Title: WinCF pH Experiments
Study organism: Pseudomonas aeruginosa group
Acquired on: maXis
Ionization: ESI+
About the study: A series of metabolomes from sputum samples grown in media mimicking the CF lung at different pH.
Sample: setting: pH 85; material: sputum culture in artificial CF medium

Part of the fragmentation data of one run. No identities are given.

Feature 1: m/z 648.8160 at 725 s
| m/z | Abund |
| ----- | ----- |
| 109.1355 | 3010 |
| 143.1232 | 3010 |
| 151.1324 | 3689 |
| 211.0748 | 3108 |
| 241.1691 | 3252 |
| 280.3482 | 2961 |
| 466.6660 | 3300 |
| 468.6844 | 3252 |
| 522.7545 | 3349 |
| 583.7921 | 3496 |
| 588.7078 | 6020 |
| 589.7166 | 3300 |
| 630.8157 | 3786 |
| 646.8128 | 9999 |

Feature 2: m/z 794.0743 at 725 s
| m/z | Abund |
| ----- | ----- |
| 59.0861 | 1078 |
| 184.1313 | 1426 |
| 199.0280 | 1061 |
| 227.0231 | 1476 |
| 287.3134 | 1094 |
| 466.6661 | 1775 |
| 467.6821 | 1078 |
| 508.6926 | 9999 |
| 508.7663 | 1393 |
| 509.6939 | 3515 |
| 510.7047 | 2671 |
| 523.7625 | 1559 |
| 536.8177 | 1161 |
| 540.3566 | 1128 |

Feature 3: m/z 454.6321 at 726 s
| m/z | Abund |
| ----- | ----- |
| 112.1528 | 6268 |
| 137.1766 | 8000 |
| 140.9902 | 9999 |
| 192.2055 | 7601 |
| 251.8512 | 6668 |
| 274.7999 | 7201 |
| 296.3007 | 8400 |
| 337.3682 | 8134 |
| 385.9435 | 9200 |
| 402.1710 | 7068 |
| 411.2281 | 7334 |
| 437.7930 | 7068 |

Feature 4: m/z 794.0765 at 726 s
| m/z | Abund |
| ----- | ----- |
| 160.0195 | 1315 |
| 184.1336 | 1232 |
| 284.9941 | 1211 |
| 336.4048 | 1273 |
| 441.3611 | 1273 |
| 466.6698 | 2839 |
| 508.6954 | 9999 |
| 509.7007 | 3486 |
| 510.7026 | 3674 |
| 511.7237 | 2337 |
| 522.7479 | 1566 |
| 523.8556 | 1503 |
| 524.7455 | 1337 |
| 538.7347 | 1649 |

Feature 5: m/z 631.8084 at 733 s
| m/z | Abund |
| ----- | ----- |
| 122.1332 | 1068 |
| 124.1213 | 9999 |
| 125.1092 | 1769 |
| 125.1255 | 2276 |
| 126.1376 | 1243 |
| 200.2280 | 1226 |
| 345.3088 | 945 |
| 446.3111 | 1156 |
| 508.6934 | 1016 |
| 525.7524 | 1103 |
| 562.9527 | 1086 |
| 587.6621 | 1016 |
| 615.7997 | 1138 |
| 629.7319 | 1857 |

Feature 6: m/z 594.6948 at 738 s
| m/z | Abund |
| ----- | ----- |
| 198.2368 | 1578 |
| 254.3060 | 3913 |
| 256.2819 | 1556 |
| 264.2867 | 1944 |
| 268.3199 | 3706 |
| 270.3286 | 2082 |
| 282.3373 | 5810 |
| 312.3550 | 2106 |
| 483.5636 | 1739 |
| 492.5860 | 9999 |
| 520.6322 | 1784 |
| 539.6352 | 1739 |
| 591.6047 | 2334 |
| 592.6334 | 1578 |

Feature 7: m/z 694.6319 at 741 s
| m/z | Abund |
| ----- | ----- |
| 112.0738 | 939 |
| 187.1537 | 939 |
| 188.1176 | 1195 |
| 311.2996 | 1053 |
| 482.5256 | 1038 |
| 483.5346 | 1081 |
| 508.5456 | 1664 |
| 552.5098 | 939 |
| 690.7817 | 1180 |
| 690.8205 | 2048 |
| 691.6013 | 1166 |
| 691.7903 | 1494 |
| 692.6189 | 1138 |
| 694.6317 | 9999 |

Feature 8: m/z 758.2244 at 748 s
| m/z | Abund |
| ----- | ----- |
| 184.0738 | 9999 |
| 185.0739 | 828 |
| 221.0850 | 737 |
| 281.0511 | 1412 |
| 299.0640 | 2195 |
| 415.0423 | 934 |
| 429.0943 | 797 |
| 430.0845 | 622 |
| 480.5106 | 752 |
| 482.5375 | 1017 |
| 503.1208 | 684 |
| 510.5593 | 774 |
| 713.3879 | 630 |
| 755.6174 | 630 |

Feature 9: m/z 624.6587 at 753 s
| m/z | Abund |
| ----- | ----- |
| 252.2646 | 2237 |
| 264.2662 | 9999 |
| 265.2707 | 2529 |
| 268.3005 | 1095 |
| 282.2757 | 4091 |
| 282.3119 | 2359 |
| 283.3173 | 843 |
| 464.5101 | 908 |
| 492.5419 | 1011 |
| 510.5535 | 1339 |
| 520.5816 | 1180 |
| 521.5828 | 824 |
| 622.6886 | 833 |
| 624.6587 | 955 |

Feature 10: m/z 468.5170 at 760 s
| m/z | Abund |
| ----- | ----- |
| 198.2229 | 590 |
| 226.2561 | 748 |
| 240.2714 | 846 |
| 241.2753 | 635 |
| 244.2628 | 710 |
| 245.2646 | 779 |
| 254.2856 | 1603 |
| 255.2843 | 801 |
| 258.2797 | 1828 |
| 268.2979 | 967 |
| 450.5053 | 657 |
| 466.4404 | 620 |
| 466.5376 | 9999 |
| 468.5171 | 7695 |

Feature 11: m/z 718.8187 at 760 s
| m/z | Abund |
| ----- | ----- |
| 97.0739 | 1216 |
| 104.1064 | 1216 |
| 184.0720 | 2649 |
| 282.3252 | 1198 |
| 445.3349 | 1216 |
| 450.3998 | 1216 |
| 454.5140 | 1578 |
| 510.5589 | 1924 |
| 575.4988 | 1815 |
| 576.5127 | 1451 |
| 577.5212 | 1960 |
| 577.5814 | 1180 |
| 716.8016 | 2632 |
| 718.8243 | 9999 |

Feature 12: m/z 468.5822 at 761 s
| m/z | Abund |
| ----- | ----- |
| 103.9850 | 2663 |
| 127.1360 | 2632 |
| 226.2834 | 9999 |
| 230.2807 | 3881 |
| 240.3052 | 5854 |
| 244.2951 | 4079 |
| 254.3196 | 6513 |
| 258.3209 | 2335 |
| 266.1864 | 2236 |
| 268.3344 | 3420 |
| 272.3314 | 2500 |
| 314.3901 | 2467 |
| 454.2381 | 2632 |
| 465.3295 | 2106 |

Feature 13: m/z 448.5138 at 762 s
| m/z | Abund |
| ----- | ----- |
| 124.1064 | 1761 |
| 221.8968 | 1080 |
| 224.2275 | 985 |
| 241.0778 | 947 |
| 243.1286 | 1042 |
| 252.2641 | 947 |
| 254.2287 | 1648 |
| 292.0855 | 1363 |
| 349.2761 | 928 |
| 377.3643 | 890 |
| 401.3526 | 1174 |
| 445.5250 | 1004 |
| 446.5251 | 1136 |
| 448.5187 | 9999 |

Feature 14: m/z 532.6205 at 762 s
| m/z | Abund |
| ----- | ----- |
| 95.0957 | 1557 |
| 121.0070 | 1615 |
| 124.1078 | 1784 |
| 140.0661 | 1529 |
| 203.1281 | 1615 |
| 204.2033 | 2012 |
| 210.1491 | 1615 |
| 249.2514 | 1728 |
| 287.2708 | 1529 |
| 322.3633 | 1898 |
| 438.6584 | 1529 |
| 440.9639 | 2436 |
| 529.6261 | 2749 |
| 532.6175 | 9999 |

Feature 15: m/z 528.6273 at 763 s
| m/z | Abund |
| ----- | ----- |
| 166.1177 | 1308 |
| 236.2653 | 1063 |
| 254.3166 | 1841 |
| 274.7185 | 1390 |
| 282.3534 | 1268 |
| 288.2454 | 1390 |
| 300.3275 | 1166 |
| 415.8546 | 1207 |
| 507.5995 | 1186 |
| 524.6791 | 1166 |
| 525.5865 | 1145 |
| 525.6530 | 9999 |
| 526.6619 | 4150 |
| 528.6277 | 3108 |

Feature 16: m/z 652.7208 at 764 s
| m/z | Abund |
| ----- | ----- |
| 135.1343 | 1299 |
| 182.9049 | 1167 |
| 252.3045 | 4143 |
| 264.3050 | 9999 |
| 265.3098 | 6103 |
| 280.1996 | 1149 |
| 282.3214 | 4443 |
| 283.3238 | 1582 |
| 289.2631 | 1318 |
| 327.2692 | 1186 |
| 370.4176 | 1280 |
| 536.6539 | 1789 |
| 537.6660 | 1864 |
| 538.6790 | 1262 |

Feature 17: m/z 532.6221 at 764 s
| m/z | Abund |
| ----- | ----- |
| 110.1138 | 1234 |
| 158.9889 | 1511 |
| 200.1421 | 1612 |
| 205.1738 | 1411 |
| 219.2079 | 1587 |
| 247.2351 | 1310 |
| 255.2797 | 1738 |
| 256.2974 | 1335 |
| 284.3336 | 4333 |
| 324.3160 | 1788 |
| 380.4690 | 1360 |
| 529.6750 | 1335 |
| 530.6167 | 2115 |
| 532.6215 | 9999 |

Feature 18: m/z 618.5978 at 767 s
| m/z | Abund |
| ----- | ----- |
| 150.1079 | 1187 |
| 151.1643 | 1120 |
| 237.2013 | 1221 |
| 252.2689 | 3444 |
| 264.2660 | 9999 |
| 280.2954 | 1472 |
| 282.2784 | 2976 |
| 291.2226 | 1271 |
| 294.3041 | 1120 |
| 310.3155 | 1271 |
| 427.0994 | 1321 |
| 483.5196 | 1338 |
| 616.5761 | 1338 |
| 618.5970 | 6020 |

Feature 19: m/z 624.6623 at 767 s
| m/z | Abund |
| ----- | ----- |
| 252.2684 | 2143 |
| 254.2813 | 782 |
| 254.2854 | 656 |
| 255.2859 | 698 |
| 264.2687 | 9999 |
| 264.3055 | 1396 |
| 265.2712 | 3918 |
| 282.2801 | 3798 |
| 282.3132 | 2032 |
| 283.2840 | 1355 |
| 492.5383 | 992 |
| 520.5823 | 1655 |
| 522.5953 | 712 |
| 622.0261 | 656 |

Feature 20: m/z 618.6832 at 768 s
| m/z | Abund |
| ----- | ----- |
| 134.1031 | 704 |
| 150.1241 | 784 |
| 165.1171 | 680 |
| 241.1762 | 669 |
| 252.3019 | 1557 |
| 264.3058 | 9999 |
| 282.3158 | 3010 |
| 282.3461 | 1107 |
| 287.3546 | 749 |
| 291.2752 | 1061 |
| 368.4347 | 761 |
| 574.6768 | 704 |
| 604.6780 | 946 |
| 618.6808 | 3737 |

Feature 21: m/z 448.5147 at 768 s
| m/z | Abund |
| ----- | ----- |
| 110.0903 | 1177 |
| 144.1371 | 1023 |
| 151.0950 | 868 |
| 207.0537 | 1255 |
| 243.0879 | 1004 |
| 253.3131 | 965 |
| 255.2500 | 1023 |
| 257.9951 | 1100 |
| 313.1987 | 792 |
| 389.4303 | 946 |
| 402.3961 | 1100 |
| 445.5347 | 1255 |
| 446.3691 | 908 |
| 448.5125 | 9999 |

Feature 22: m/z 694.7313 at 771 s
| m/z | Abund |
| ----- | ----- |
| 133.0860 | 1083 |
| 149.1547 | 958 |
| 158.0896 | 1083 |
| 166.1210 | 1161 |
| 211.2350 | 942 |
| 279.2624 | 989 |
| 280.3498 | 1067 |
| 298.3546 | 973 |
| 414.2527 | 1036 |
| 537.6344 | 942 |
| 690.7670 | 926 |
| 691.8859 | 2558 |
| 692.7213 | 1288 |
| 694.7313 | 9999 |

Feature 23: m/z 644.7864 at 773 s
| m/z | Abund |
| ----- | ----- |
| 109.1126 | 1077 |
| 110.1036 | 1005 |
| 125.1191 | 1019 |
| 149.8529 | 873 |
| 159.1710 | 903 |
| 224.1818 | 975 |
| 427.3740 | 873 |
| 450.1431 | 975 |
| 506.6976 | 786 |
| 510.7082 | 1063 |
| 538.7760 | 1033 |
| 627.8091 | 786 |
| 642.8132 | 946 |
| 644.7845 | 9999 |

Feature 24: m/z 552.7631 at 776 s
| m/z | Abund |
| ----- | ----- |
| 254.2992 | 2455 |
| 464.6509 | 5317 |
| 465.6572 | 3220 |
| 466.6749 | 2049 |
| 492.6907 | 6596 |
| 493.6932 | 3176 |
| 494.7039 | 2252 |
| 496.6772 | 1847 |
| 510.7072 | 3198 |
| 520.7294 | 2746 |
| 550.7581 | 6913 |
| 550.7692 | 3491 |
| 550.8233 | 3423 |
| 552.7634 | 9999 |

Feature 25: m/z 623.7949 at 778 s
| m/z | Abund |
| ----- | ----- |
| 102.9861 | 2712 |
| 165.0971 | 3388 |
| 264.3052 | 3559 |
| 492.6940 | 3388 |
| 503.5403 | 2925 |
| 510.7017 | 3728 |
| 520.7245 | 9999 |
| 522.7446 | 3261 |
| 567.7116 | 2839 |
| 604.7775 | 3601 |
| 605.7842 | 3940 |
| 606.8470 | 3261 |
| 620.7730 | 3388 |
| 622.2029 | 5424 |

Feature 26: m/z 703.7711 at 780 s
| m/z | Abund |
| ----- | ----- |
| 124.1297 | 1212 |
| 166.1456 | 2917 |
| 184.1243 | 9999 |
| 184.1670 | 1363 |
| 185.1294 | 1610 |
| 185.1660 | 1666 |
| 186.1276 | 1193 |
| 205.1878 | 1269 |
| 221.1615 | 1288 |
| 451.5086 | 1212 |
| 494.7073 | 1231 |
| 522.7791 | 1250 |
| 700.8400 | 2556 |
| 700.8907 | 1686 |

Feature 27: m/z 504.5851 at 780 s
| m/z | Abund |
| ----- | ----- |
| 126.0866 | 956 |
| 143.1318 | 1030 |
| 150.1218 | 956 |
| 238.1666 | 901 |
| 256.3009 | 1838 |
| 261.2947 | 974 |
| 267.3157 | 1066 |
| 285.0781 | 1158 |
| 308.3732 | 1011 |
| 363.3737 | 1323 |
| 427.7516 | 937 |
| 481.4743 | 1066 |
| 488.9316 | 1305 |
| 504.5869 | 9999 |

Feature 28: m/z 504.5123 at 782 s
| m/z | Abund |
| ----- | ----- |
| 109.0822 | 935 |
| 111.1179 | 792 |
| 140.1402 | 950 |
| 154.0987 | 777 |
| 177.1707 | 978 |
| 184.0763 | 978 |
| 256.2533 | 993 |
| 444.3594 | 820 |
| 445.4076 | 762 |
| 459.3356 | 1094 |
| 501.3747 | 1036 |
| 502.5504 | 863 |
| 502.5816 | 978 |
| 504.5138 | 9999 |

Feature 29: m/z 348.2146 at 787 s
| m/z | Abund |
| ----- | ----- |
| 94.0636 | 583 |
| 141.1354 | 593 |
| 148.0873 | 5908 |
| 149.0651 | 562 |
| 149.0870 | 1350 |
| 151.1034 | 552 |
| 177.0125 | 695 |
| 206.1425 | 1483 |
| 230.1400 | 9999 |
| 231.1419 | 1084 |
| 248.1492 | 2484 |
| 248.1883 | 726 |
| 291.2434 | 634 |
| 304.2113 | 603 |

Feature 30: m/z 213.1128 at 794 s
| m/z | Abund |
| ----- | ----- |
| 104.0511 | 1719 |
| 106.0641 | 1002 |
| 108.0632 | 1265 |
| 114.0666 | 1479 |
| 115.0559 | 1409 |
| 131.0656 | 1384 |
| 173.0959 | 2124 |
| 195.0890 | 1002 |
| 196.0509 | 907 |
| 198.0941 | 1169 |
| 203.0907 | 1122 |
| 205.0813 | 931 |
| 211.1001 | 1146 |
| 213.1118 | 9999 |

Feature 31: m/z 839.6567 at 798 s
| m/z | Abund |
| ----- | ----- |
| 97.0261 | 1543 |
| 104.1056 | 1645 |
| 162.0807 | 1568 |
| 184.0709 | 9999 |
| 204.0831 | 1568 |
| 271.1386 | 1825 |
| 366.1360 | 1490 |
| 478.3493 | 1671 |
| 579.5221 | 2134 |
| 579.5556 | 1516 |
| 580.5466 | 1388 |
| 745.3215 | 1337 |
| 778.6208 | 1799 |
| 782.4806 | 1413 |

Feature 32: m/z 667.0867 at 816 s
| m/z | Abund |
| ----- | ----- |
| 134.9995 | 1171 |
| 140.0649 | 1124 |
| 149.0938 | 1639 |
| 187.1148 | 1451 |
| 413.9853 | 1382 |
| 436.9113 | 1100 |
| 504.6962 | 1265 |
| 566.8406 | 1265 |
| 581.4583 | 1100 |
| 618.5569 | 1194 |
| 621.2145 | 1359 |
| 622.0283 | 9999 |
| 623.0330 | 1710 |
| 624.0446 | 1874 |
